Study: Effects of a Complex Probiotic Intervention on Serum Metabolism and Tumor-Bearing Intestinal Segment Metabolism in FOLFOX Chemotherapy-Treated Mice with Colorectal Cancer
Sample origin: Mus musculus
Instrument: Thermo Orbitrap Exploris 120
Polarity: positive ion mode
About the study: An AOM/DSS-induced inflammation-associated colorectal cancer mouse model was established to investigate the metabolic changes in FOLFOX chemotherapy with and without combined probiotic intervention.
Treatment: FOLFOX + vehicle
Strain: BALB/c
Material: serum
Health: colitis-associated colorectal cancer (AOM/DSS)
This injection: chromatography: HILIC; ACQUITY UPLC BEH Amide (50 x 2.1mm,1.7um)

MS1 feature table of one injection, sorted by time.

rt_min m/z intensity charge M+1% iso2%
0.83 416.301 3.0e5 - - -
0.83 317.211 3.0e5 - - -
0.83 149.071 2.0e5 - - -
0.83 909.535 1.8e5 - - -
0.83 867.543 1.4e5 - - -
0.83 192.048 1.3e5 - - -
0.83 294.170 1.3e5 - - -
0.84 186.222 1.1e6 1 13 -
0.84 417.118 4.5e5 1 21 -
0.84 372.275 4.3e5 - - -
0.84 301.216 3.3e5 - - -
0.84 614.485 2.8e5 - - -
0.84 146.980 2.7e5 - - -
0.84 175.050 2.4e5 - - -
0.84 221.092 1.5e5 - - -
0.84 132.987 1.5e5 - - -
0.84 509.312 1.3e5 - - -
0.84 139.123 1.0e5 - - -
0.84 152.071 8.8e4 - - -
0.85 188.201 4.4e5 - - -
0.85 319.227 3.3e5 - - -
0.85 820.639 3.1e5 - - -
0.85 103.050 2.2e5 - - -
0.85 237.149 2.2e5 - - -
0.85 377.230 2.0e5 - - -
0.85 865.528 1.9e5 1 60 -
0.85 289.184 1.9e5 - - -
0.85 818.630 1.8e5 - - -
0.85 393.205 1.5e5 - - -
0.85 467.302 1.5e5 - - -
0.85 205.086 1.3e5 - - -
0.85 115.050 1.2e5 - - -
0.85 189.066 1.2e5 - - -
0.85 213.039 1.1e5 - - -
0.86 175.083 6.0e5 - - -
0.86 197.065 3.7e5 - - -
0.86 770.482 3.3e5 - - -
0.86 180.088 1.1e5 - - -
0.86 184.003 1.0e5 - - -
0.86 141.102 8.8e4 - - -
0.87 97.040 2.4e5 - - -
0.87 235.119 2.3e5 - - -
0.87 209.023 1.3e5 - - -
0.89 306.124 1.3e5 - - -
0.89 227.994 1.3e5 - - -
0.90 750.565 3.3e5 1 52 -
0.90 229.033 2.9e5 - - -
0.90 191.077 2.3e5 - - -
0.90 135.044 1.5e5 - - -
0.90 473.267 1.4e5 - - -
0.90 188.082 1.3e5 - - -
0.91 154.098 1.9e6 1 8 -
0.91 902.577 7.2e5 1 59 -
0.91 848.559 6.3e5 1 48 28
0.91 872.558 4.9e5 1 65 28
0.91 213.060 4.8e5 - - -
0.91 409.199 2.6e5 - - -
0.91 202.217 1.4e5 - - -
0.91 803.629 1.4e5 - - -
0.91 95.060 1.4e5 - - -
0.91 252.109 1.3e5 - - -
0.91 494.296 1.2e5 - - -
0.91 206.066 1.2e5 - - -
0.91 923.506 1.1e5 - - -
0.91 253.064 1.0e5 - - -
0.92 826.564 7.0e5 1 39 -
0.92 175.087 6.3e5 - - -
0.92 845.530 5.6e5 - - -
0.92 511.304 5.5e5 1 31 -
0.92 856.584 5.1e5 1 59 27
0.92 393.225 3.5e5 - - -
0.92 258.984 3.5e5 - - -
0.92 472.997 2.9e5 - - -
0.92 533.287 2.7e5 - - -
0.92 725.562 2.6e5 1 50 -
0.92 130.065 2.6e5 - - -
0.92 409.307 2.0e5 - - -
0.92 524.371 2.0e5 - - -
0.92 353.231 1.9e5 - - -
0.92 920.587 1.8e5 - - -
0.92 329.140 1.7e5 - - -
0.92 794.623 1.6e5 - - -
0.92 980.606 1.5e5 - - -
0.92 537.099 1.4e5 - - -
0.92 549.260 1.4e5 - - -
0.92 978.593 1.4e5 - - -
0.92 326.081 1.2e5 - - -
0.92 390.156 1.2e5 - - -
0.92 829.681 1.2e5 - - -
0.92 727.575 1.2e5 - - -
0.92 1006.621 1.1e5 - - -
0.92 314.269 1.1e5 - - -
0.92 252.003 1.0e5 - - -
0.92 905.593 1.0e5 - - -
0.92 91.618 7.8e4 - - -
0.93 457.024 1.0e6 1 12 -
0.93 441.049 7.4e5 1 15 -
0.93 122.081 6.5e5 - - -
0.93 137.046 5.9e5 - - -
0.93 509.288 5.6e5 - - -
0.93 820.526 5.5e5 - - -
0.93 145.076 4.8e5 - - -
0.93 385.306 4.1e5 1 21 -
0.93 491.278 3.7e5 1 26 -
0.93 822.540 3.4e5 1 50 -
0.93 203.081 3.2e5 - - -
0.93 220.108 3.0e5 - - -
0.93 526.432 2.9e5 - - -
0.93 274.958 2.9e5 - - -
0.93 531.271 2.5e5 - - -
0.93 300.254 2.3e5 - - -
0.93 192.050 2.1e5 - - -
0.93 102.055 1.6e5 - - -
0.93 467.277 1.4e5 - - -
0.93 907.528 1.4e5 - - -
0.93 317.114 1.4e5 - - -
0.93 270.113 1.3e5 - - -
0.93 280.163 1.1e5 - - -
0.93 601.278 1.1e5 - - -
0.93 348.275 1.0e5 - - -
0.93 773.532 1.0e5 - - -
0.93 258.109 1.0e5 - - -
0.93 597.420 9.9e4 - - -
0.93 721.558 9.8e4 - - -
0.93 295.227 8.7e4 - - -
0.93 179.118 8.5e4 - - -
0.94 130.159 1.9e6 1 8 -
0.94 90.055 3.0e5 - - -
0.94 88.022 1.9e5 - - -
0.94 173.067 1.7e5 - - -
0.94 851.639 1.6e5 - - -
0.94 485.288 1.6e5 - - -
0.94 547.244 1.5e5 - - -
0.94 243.010 1.3e5 - - -
0.94 824.655 9.7e4 - - -
0.94 507.270 8.9e4 - - -
0.94 722.568 8.5e4 - - -
0.95 132.102 2.9e5 - - -
0.95 120.066 2.6e5 - - -
0.95 106.032 1.2e5 - - -
0.95 921.592 1.0e5 - - -
0.95 222.058 9.6e4 - - -
0.95 369.204 8.9e4 - - -
0.95 882.505 7.6e4 - - -
0.96 150.113 1.7e6 - - -
0.96 596.416 2.1e5 - - -
0.96 650.440 1.4e5 - - -
0.96 184.003 1.1e5 - - -
0.96 139.123 9.7e4 - - -
0.97 305.086 4.7e5 - - -
0.97 126.055 1.8e5 - - -
0.97 312.253 1.1e5 - - -
0.97 98.060 8.4e4 - - -
0.98 151.061 1.5e6 - - -
0.98 283.104 9.1e5 1 11 -
0.98 321.060 7.6e5 1 12 -
0.98 226.069 1.5e5 - - -
0.98 615.488 1.2e5 - - -
0.98 430.377 7.9e4 - - -
1.00 453.344 1.7e6 1 29 4
1.00 138.055 1.1e6 - - -
1.00 186.076 1.0e6 - - -
1.00 168.066 4.1e5 - - -
1.00 87.055 2.7e5 - - -
1.00 96.044 1.1e5 - - -
1.00 322.113 1.1e5 - - -
1.00 538.484 9.9e4 - - -
1.00 115.039 8.9e4 - - -
1.00 757.589 8.5e4 - - -
1.00 759.224 8.3e4 - - -
1.01 140.002 7.3e5 - - -
1.01 140.118 4.8e5 - - -
1.01 498.402 3.1e5 1 38 -
1.01 111.092 1.9e5 - - -
1.01 144.066 1.3e5 - - -
1.01 475.326 1.3e5 - - -
1.01 527.436 9.4e4 - - -
1.02 181.028 3.6e5 - - -
1.02 543.038 1.3e5 - - -
1.02 131.118 8.7e4 - - -
1.02 124.024 8.1e4 - - -
1.03 158.013 2.5e5 - - -
1.03 286.238 1.1e5 - - -
1.03 893.561 9.1e4 - - -
1.03 659.514 8.3e4 - - -
1.03 146.081 7.7e4 - - -
1.03 183.062 7.1e4 - - -
1.04 235.108 1.6e6 1 12 -
1.04 218.081 1.0e6 1 16 -
1.04 222.020 5.9e5 - - -
1.04 199.999 3.5e5 - - -
1.04 176.070 3.2e5 - - -
1.04 100.076 2.6e5 - - -
1.04 375.130 2.3e5 - - -
1.04 98.975 1.5e5 - - -
1.04 107.967 9.8e4 - - -
1.04 239.149 8.0e4 - - -
1.05 206.046 4.3e5 - - -
1.05 165.051 2.7e5 - - -
1.05 158.973 2.0e5 - - -
1.05 176.983 1.2e5 - - -
1.05 139.915 1.1e5 - - -
1.05 233.092 7.6e4 - - -
1.05 280.163 7.0e4 - - -
1.06 139.050 1.8e6 1 6 -
1.06 252.003 1.7e5 - - -
1.06 160.060 1.5e5 - - -
1.06 482.325 1.3e5 - - -
1.06 157.975 1.2e5 - - -
1.06 123.941 9.4e4 - - -
1.06 126.074 9.0e4 - - -
1.06 89.079 7.8e4 - - -
1.06 128.107 7.2e4 - - -
1.07 512.468 8.8e5 1 39 -
1.07 199.001 5.0e5 - - -
1.07 293.029 1.4e5 - - -
1.07 342.337 1.1e5 - - -
1.07 142.035 1.1e5 - - -
1.07 175.985 1.0e5 - - -
1.07 172.153 8.8e4 - - -
1.07 585.477 8.0e4 - - -
1.07 354.337 6.6e4 - - -
1.08 174.185 6.8e5 1 15 -
1.08 89.738 6.3e5 - - -
1.08 611.185 2.5e5 - - -
1.08 113.046 1.6e5 - - -
1.08 831.695 1.6e5 - - -
1.08 277.068 1.3e5 - - -
1.08 750.540 9.7e4 - - -
1.08 270.013 8.7e4 - - -
1.08 195.149 7.6e4 - - -
1.08 156.138 7.5e4 - - -
1.10 249.028 4.5e5 - - -
1.10 200.997 2.4e5 - - -
1.10 498.451 1.1e5 - - -
1.10 267.039 1.1e5 - - -
1.10 186.066 1.0e5 - - -
1.10 233.051 9.0e4 - - -
1.10 88.112 6.0e4 - - -
1.11 554.325 3.3e5 1 36 -
1.11 375.037 2.6e5 - - -
1.11 110.071 2.4e5 - - -
1.12 845.593 7.8e5 1 50 -
1.12 827.607 5.7e5 1 60 -
1.12 855.636 2.7e5 1 58 -
1.12 510.356 2.0e5 - - -
1.12 243.098 1.7e5 - - -
1.12 128.082 1.6e5 - - -
1.12 815.550 1.6e5 - - -
1.12 416.301 1.6e5 - - -
1.12 857.648 1.4e5 - - -
1.12 819.641 1.2e5 - - -
1.13 324.059 1.6e6 1 12 -
1.13 829.620 1.2e6 1 52 -
1.13 308.085 9.7e5 - - -
1.13 847.608 8.1e5 1 44 23
1.13 136.062 6.1e5 - - -
1.13 510.452 4.4e5 1 33 -
1.13 843.577 3.5e5 1 58 -
1.13 127.098 3.5e5 - - -
1.13 786.640 3.0e5 - - -
1.13 162.066 2.9e5 - - -
1.13 165.066 1.9e5 - - -
1.13 337.143 1.8e5 - - -
1.13 98.071 1.8e5 - - -
1.13 799.579 1.6e5 1 61 -
1.13 89.035 1.3e5 - - -
1.13 266.010 1.3e5 - - -
1.13 364.142 1.1e5 - - -
1.13 204.086 1.0e5 - - -
1.13 803.668 9.7e4 - - -
1.13 887.574 9.5e4 - - -
1.13 530.324 8.6e4 - - -
1.13 113.107 8.5e4 - - -
1.13 824.659 7.9e4 - - -
1.14 89.962 1.1e6 - - -
1.14 159.076 2.9e5 - - -
1.14 359.192 1.6e5 - - -
1.14 807.737 1.6e5 - - -
1.14 753.593 1.2e5 - - -
1.14 339.134 1.0e5 - - -
1.14 407.229 9.4e4 - - -
1.14 828.705 9.3e4 - - -
1.14 468.389 8.5e4 - - -
1.14 92.740 8.5e4 - - -
1.15 112.051 1.2e6 - - -
1.15 363.217 1.2e6 1 26 -
1.15 150.076 3.3e5 - - -
1.15 96.922 2.7e5 - - -
1.15 841.717 2.7e5 - - -
1.15 86.399 2.0e5 - - -
1.15 338.342 1.8e5 - - -
1.15 80.948 1.6e5 - - -
1.15 498.325 1.4e5 - - -
1.15 291.113 1.4e5 - - -
1.15 186.944 1.3e5 - - -
1.15 454.294 1.2e5 - - -
1.16 113.035 1.7e6 - - -
1.16 257.113 1.7e6 1 13 -
1.16 732.000 1.2e6 - - -
1.16 79.008 9.5e5 - - -
1.16 79.230 8.6e5 - - -
1.16 79.452 8.4e5 - - -
1.16 730.003 6.0e5 - - -
1.16 245.077 5.4e5 - - -
1.16 112.896 4.8e5 - - -
1.16 743.096 4.7e5 - - -
1.16 354.157 3.3e5 - - -
1.16 366.082 2.9e5 - - -
1.16 218.139 2.3e5 - - -
1.16 91.966 2.1e5 - - -
1.16 362.974 2.1e5 - - -
1.16 199.970 1.8e5 - - -
1.16 291.999 1.8e5 - - -
1.16 823.667 1.8e5 - - -
1.16 809.551 1.7e5 - - -
1.16 210.134 1.7e5 - - -
1.16 92.629 1.6e5 - - -
1.16 207.072 1.6e5 - - -
1.16 347.000 1.5e5 - - -
1.16 114.893 1.4e5 - - -
1.16 596.343 1.3e5 - - -
1.16 231.088 1.2e5 - - -
1.16 313.078 1.2e5 - - -
1.16 282.279 1.1e5 - - -
1.17 741.099 6.7e5 - - -
1.17 718.022 5.7e5 - - -
1.17 716.025 4.7e5 - - -
1.17 720.019 4.3e5 - - -
1.17 360.977 4.3e5 - - -
1.17 737.104 3.1e5 - - -
1.17 745.092 2.9e5 - - -
1.17 484.436 2.6e5 - - -
1.17 290.002 2.6e5 - - -
1.17 183.996 2.1e5 - - -
1.17 305.976 2.1e5 - - -
1.17 169.061 1.9e5 - - -
1.17 156.984 1.7e5 - - -
1.17 288.005 1.6e5 - - -
1.18 358.980 5.0e5 - - -
1.18 356.982 2.7e5 - - -
1.18 686.201 2.3e5 - - -
1.18 723.532 2.3e5 - - -
1.18 368.078 1.9e5 - - -
1.18 197.973 1.8e5 - - -
1.18 747.090 1.5e5 - - -
1.18 644.495 1.0e5 - - -
1.20 733.997 1.4e6 - - -
1.20 735.994 1.1e6 - - -
1.20 737.990 6.5e5 - - -
1.20 739.988 3.4e5 - - -
1.20 84.081 3.0e5 - - -
1.20 714.029 2.4e5 - - -
1.20 341.009 2.4e5 - - -
1.20 728.005 2.1e5 - - -
1.20 564.522 2.0e5 - - -
1.21 713.567 3.0e5 - - -
1.21 1110.591 2.3e5 - - -
1.21 563.524 2.2e5 - - -
1.21 394.048 1.4e5 - - -
1.21 878.565 1.2e5 - - -
1.22 552.060 2.6e6 - - -
1.22 289.041 1.4e6 - - -
1.22 395.048 1.2e6 - - -
1.22 605.062 1.1e6 1 61 -
1.22 503.051 9.0e5 - - -
1.22 656.069 6.8e5 - - -
1.22 399.162 5.2e5 - - -
1.22 343.006 4.6e5 - - -
1.22 229.082 4.3e5 - - -
1.22 417.555 3.9e5 - - -
1.22 397.045 3.9e5 - - -
1.22 549.065 3.0e5 - - -
1.22 472.555 2.5e5 - - -
1.22 927.076 2.0e5 - - -
1.22 882.546 1.9e5 - - -
1.22 178.041 1.7e5 - - -
1.22 980.579 1.6e5 - - -
1.22 1039.075 1.5e5 - - -
1.22 842.718 1.4e5 - - -
1.23 499.057 2.7e6 1 7 77
1.23 181.038 2.5e6 - - -
1.23 721.055 2.4e6 - - -
1.23 115.050 2.4e6 - - -
1.23 391.053 2.2e6 - - -
1.23 393.050 2.1e6 - - -
1.23 79.230 2.1e6 - - -
1.23 497.060 1.9e6 - - -
1.23 79.008 1.7e6 - - -
1.23 442.060 1.6e6 - - -
1.23 79.452 1.6e6 - - -
1.23 344.041 1.4e6 - - -
1.23 871.078 1.3e6 - - -
1.23 660.064 1.2e6 - - -
1.23 658.067 1.2e6 - - -
1.23 79.674 9.0e5 - - -
1.23 78.786 8.9e5 - - -
1.23 870.079 8.4e5 - - -
1.23 232.043 7.6e5 - - -
1.23 556.054 7.5e5 1 44 24
